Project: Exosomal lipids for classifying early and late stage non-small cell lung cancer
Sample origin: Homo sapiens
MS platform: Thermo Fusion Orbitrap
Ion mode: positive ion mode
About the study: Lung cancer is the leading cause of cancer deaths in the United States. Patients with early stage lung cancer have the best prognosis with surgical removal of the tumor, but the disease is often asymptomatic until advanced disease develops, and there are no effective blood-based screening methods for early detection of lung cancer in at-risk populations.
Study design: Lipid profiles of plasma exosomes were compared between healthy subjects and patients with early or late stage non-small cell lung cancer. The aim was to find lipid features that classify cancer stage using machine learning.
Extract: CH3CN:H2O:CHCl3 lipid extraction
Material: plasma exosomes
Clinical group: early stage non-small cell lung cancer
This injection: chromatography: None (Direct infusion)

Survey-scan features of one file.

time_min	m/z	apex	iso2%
0.96	1215.858	5.4e4	-
0.96	262.188	4.4e4	-
0.96	573.850	3.8e4	-
1.05	907.772	1.4e5	-
1.05	855.741	1.0e5	-
1.05	926.816	7.7e4	-
1.14	173.450	1.2e5	-
1.14	600.882	5.4e4	-
1.23	825.694	3.8e4	-
1.41	1330.068	3.7e4	-
1.41	561.875	3.7e4	-
1.50	816.703	4.3e4	-
1.50	489.314	4.0e4	-
1.50	697.581	3.3e4	-
1.59	877.805	9.9e5	-
1.59	810.601	9.2e5	-
1.59	848.770	6.7e5	-
1.59	879.741	6.2e5	-
1.59	926.816	9.0e4	-
1.59	788.672	6.0e4	-
1.59	1196.824	5.0e4	-
1.59	863.789	4.6e4	-
1.59	898.734	4.5e4	-
1.59	861.774	4.1e4	-
1.59	540.535	4.1e4	-
1.68	732.610	4.2e4	-
1.68	693.558	3.8e4	-
1.77	638.572	3.9e4	-
1.77	204.093	3.3e4	-
1.95	827.710	3.4e4	-
1.95	794.723	3.4e4	-
2.04	824.770	4.7e4	-
2.04	460.254	4.2e4	-
2.04	769.594	4.2e4	-
2.04	886.786	4.1e4	-
2.04	537.169	3.9e4	-
2.13	686.200	4.9e4	-
2.13	200.201	4.7e4	-
2.13	744.590	4.4e4	-
2.13	275.162	4.0e4	-
2.13	379.917	3.7e4	-
2.13	849.694	3.5e4	-
2.40	926.816	7.2e4	-
2.49	906.826	6.5e4	-
2.49	762.819	5.5e4	-
2.49	896.797	4.5e4	-
2.49	618.830	3.8e4	-
2.49	764.834	3.6e4	-
2.49	568.893	3.2e4	-
2.58	796.585	4.4e4	-
2.67	879.741	5.3e5	-
2.67	302.269	4.3e4	-
2.67	645.558	3.9e4	-
2.67	1315.203	3.7e4	-
2.67	768.554	3.5e4	-
2.67	518.317	3.4e4	-
2.76	926.817	7.8e4	-
2.76	600.882	4.2e4	-
2.76	359.204	4.1e4	-
2.76	522.356	4.0e4	-
2.76	890.817	3.7e4	-
2.76	381.298	3.6e4	-
2.85	810.601	7.5e5	-
2.85	848.770	6.1e5	-
2.85	898.786	4.9e5	-
2.85	271.282	4.6e4	-
2.85	736.543	4.5e4	-
2.85	670.650	3.6e4	-
3.02	663.855	4.5e4	-
3.11	203.107	4.2e4	-
3.11	282.279	3.6e4	-
3.11	537.169	3.6e4	-
3.20	561.874	3.2e4	-
3.29	827.710	3.2e4	-
3.38	410.856	5.1e4	-
3.38	684.803	4.7e4	-
3.47	744.852	4.8e4	-
3.47	287.277	3.1e4	-
3.56	203.143	3.6e4	-
3.65	760.218	3.4e4	-
3.74	584.473	4.2e4	-
3.74	338.238	3.0e4	-
4.01	368.425	5.1e5	-
4.01	340.394	6.8e4	-
4.01	645.558	3.7e4	-
4.01	357.067	3.6e4	-
4.10	810.601	5.9e5	-
4.10	897.730	1.2e5	-
4.10	522.597	5.9e4	-
4.10	376.298	4.9e4	-
4.10	336.927	4.8e4	-
4.10	400.379	4.1e4	-
4.10	618.830	3.9e4	-
4.10	271.154	3.2e4	-
4.10	277.216	3.1e4	-
4.19	689.563	5.4e4	-
4.19	242.925	4.2e4	-
4.19	550.843	4.2e4	-
4.19	356.909	4.0e4	-
4.19	204.093	3.6e4	-
